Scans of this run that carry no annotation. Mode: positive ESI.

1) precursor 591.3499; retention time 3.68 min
│ Ion m/z │ Rel. Int. │
│ 105.0543 │ 625 │
│ 129.0846 │ 302 │
│ 191.0773 │ 962 │
│ 198.1139 │ 351 │
│ 200.9383 │ 309 │
│ 207.1101 │ 365 │
│ 218.9016 │ 323 │
│ 233.1210 │ 1579 │
│ 234.1273 │ 492 │
│ 238.2831 │ 316 │
│ 239.0098 │ 302 │
│ 242.0079 │ 365 │
│ 278.1825 │ 9999 │
│ 279.1853 │ 2795 │
│ 280.1918 │ 632 │
│ 324.1311 │ 309 │
│ 337.1165 │ 365 │
│ 383.0645 │ 309 │
│ 470.7781 │ 316 │
│ 492.8024 │ 358 │

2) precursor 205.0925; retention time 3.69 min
│ Ion m/z │ Rel. Int. │
│ 84.9419 │ 3252 │
│ 102.0307 │ 1036 │
│ 105.0543 │ 894 │
│ 107.0358 │ 813 │
│ 114.8986 │ 752 │
│ 118.9282 │ 813 │
│ 122.0556 │ 651 │
│ 128.0438 │ 2927 │
│ 138.9203 │ 1118 │
│ 144.0288 │ 651 │
│ 147.0792 │ 1016 │
│ 158.1030 │ 671 │
│ 160.9731 │ 630 │
│ 174.8846 │ 549 │
│ 174.9719 │ 651 │
│ 175.0147 │ 671 │
│ 189.0567 │ 1423 │
│ 190.0636 │ 1748 │
│ 202.0696 │ 2641 │
│ 202.1010 │ 610 │
│ 202.9493 │ 1280 │
│ 203.0734 │ 9999 │

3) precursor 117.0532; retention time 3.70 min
│ Ion m/z │ Rel. Int. │
│ 76.9089 │ 1147 │
│ 76.9600 │ 717 │
│ 90.0239 │ 984 │
│ 91.0352 │ 7192 │
│ 92.9302 │ 942 │
│ 102.0290 │ 512 │
│ 109.9260 │ 676 │
│ 115.0378 │ 9999 │
│ 117.0498 │ 1066 │

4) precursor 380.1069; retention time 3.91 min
│ Ion m/z │ Rel. Int. │
│ 140.0512 │ 873 │
│ 160.9091 │ 989 │
│ 169.9736 │ 873 │
│ 184.9698 │ 713 │
│ 194.8795 │ 873 │
│ 218.8994 │ 1356 │
│ 224.9252 │ 1218 │
│ 228.9002 │ 552 │
│ 235.1244 │ 897 │
│ 240.0935 │ 942 │
│ 241.0923 │ 1265 │
│ 276.8841 │ 690 │
│ 276.9702 │ 759 │
│ 284.0888 │ 3518 │
│ 312.1146 │ 9999 │
│ 312.9023 │ 529 │
│ 313.1221 │ 2780 │
│ 314.1148 │ 804 │
│ 314.8612 │ 759 │
│ 332.1232 │ 942 │
│ 334.1001 │ 2666 │
│ 336.1872 │ 644 │

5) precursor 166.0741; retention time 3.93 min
│ Ion m/z │ Rel. Int. │
│ 77.0146 │ 690 │
│ 79.0328 │ 514 │
│ 84.9409 │ 9999 │
│ 93.0520 │ 578 │
│ 99.0607 │ 594 │
│ 101.8950 │ 610 │
│ 120.0639 │ 1139 │
│ 121.0489 │ 658 │
│ 123.0483 │ 642 │
│ 125.0737 │ 1670 │
│ 125.9743 │ 658 │

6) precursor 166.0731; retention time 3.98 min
│ Ion m/z │ Rel. Int. │
│ 78.9633 │ 574 │
│ 84.9404 │ 9999 │
│ 90.9640 │ 496 │
│ 103.0354 │ 2232 │
│ 120.0648 │ 1815 │
│ 121.0694 │ 640 │
│ 122.0670 │ 640 │
│ 123.0751 │ 731 │
│ 124.0712 │ 457 │
│ 133.9971 │ 627 │

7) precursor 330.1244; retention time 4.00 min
│ Ion m/z │ Rel. Int. │
│ 127.8958 │ 705 │
│ 152.8825 │ 871 │
│ 158.9170 │ 664 │
│ 162.9053 │ 830 │
│ 164.9132 │ 892 │
│ 170.9495 │ 768 │
│ 182.0301 │ 726 │
│ 193.0389 │ 996 │
│ 194.9251 │ 726 │
│ 198.0776 │ 643 │
│ 222.9366 │ 1017 │
│ 251.9491 │ 726 │
│ 254.8495 │ 830 │
│ 258.0705 │ 934 │
│ 273.9445 │ 892 │
│ 284.0840 │ 9999 │
│ 285.0852 │ 830 │
│ 286.9835 │ 1058 │
│ 299.0018 │ 830 │
│ 303.1183 │ 477 │
│ 305.0232 │ 519 │

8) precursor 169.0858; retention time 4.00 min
│ Ion m/z │ Rel. Int. │
│ 81.0259 │ 984 │
│ 84.9414 │ 9999 │
│ 88.8934 │ 783 │
│ 88.9342 │ 783 │
│ 123.0641 │ 783 │
│ 141.9659 │ 760 │
│ 142.9703 │ 962 │

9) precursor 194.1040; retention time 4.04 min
│ Ion m/z │ Rel. Int. │
│ 78.0192 │ 596 │
│ 84.9243 │ 784 │
│ 98.0407 │ 674 │
│ 99.9705 │ 486 │
│ 105.0571 │ 1301 │
│ 107.0320 │ 9511 │
│ 108.0346 │ 1301 │
│ 119.9323 │ 502 │
│ 123.9927 │ 611 │
│ 132.9527 │ 502 │
│ 134.9277 │ 549 │
│ 135.0286 │ 9999 │
│ 136.9839 │ 564 │
│ 140.0116 │ 517 │
│ 146.9816 │ 643 │
│ 149.0557 │ 768 │
│ 153.9675 │ 580 │
│ 165.1134 │ 674 │
│ 173.9189 │ 909 │
│ 187.9140 │ 705 │
│ 188.9122 │ 956 │
│ 194.1043 │ 502 │

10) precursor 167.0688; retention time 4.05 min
│ Ion m/z │ Rel. Int. │
│ 84.9408 │ 9999 │
│ 86.9335 │ 766 │
│ 102.9535 │ 958 │
│ 103.0363 │ 2148 │
│ 120.0644 │ 2276 │
│ 121.0615 │ 2639 │
│ 123.0755 │ 1000 │
│ 125.0745 │ 936 │
│ 126.9882 │ 511 │
│ 127.0721 │ 787 │
│ 139.9858 │ 979 │
│ 156.9980 │ 958 │

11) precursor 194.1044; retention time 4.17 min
│ Ion m/z │ Rel. Int. │
│ 79.0349 │ 525 │
│ 84.9406 │ 580 │
│ 105.0512 │ 670 │
│ 107.0314 │ 3188 │
│ 108.0316 │ 761 │
│ 109.0483 │ 688 │
│ 109.9485 │ 652 │
│ 133.0504 │ 724 │
│ 135.0283 │ 9999 │
│ 136.0315 │ 1232 │
│ 136.9072 │ 435 │
│ 140.9017 │ 489 │
│ 194.1055 │ 417 │

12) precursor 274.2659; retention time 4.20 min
│ Ion m/z │ Rel. Int. │
│ 88.0567 │ 1382 │
│ 89.0615 │ 193 │
│ 91.0346 │ 122 │
│ 92.0305 │ 61 │
│ 99.9727 │ 62 │
│ 102.0733 │ 614 │
│ 105.0506 │ 132 │
│ 106.0687 │ 1622 │
│ 107.0747 │ 56 │
│ 110.9594 │ 74 │
│ 118.9966 │ 62 │
│ 129.0578 │ 66 │
│ 139.0313 │ 58 │
│ 149.0419 │ 64 │
│ 205.0878 │ 92 │
│ 212.2272 │ 165 │
│ 230.2372 │ 328 │
│ 231.2400 │ 107 │
│ 256.2549 │ 1500 │
│ 257.2238 │ 56 │
│ 257.2574 │ 201 │
│ 274.2657 │ 9999 │

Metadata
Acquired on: maXis
Run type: pooled QC
Method: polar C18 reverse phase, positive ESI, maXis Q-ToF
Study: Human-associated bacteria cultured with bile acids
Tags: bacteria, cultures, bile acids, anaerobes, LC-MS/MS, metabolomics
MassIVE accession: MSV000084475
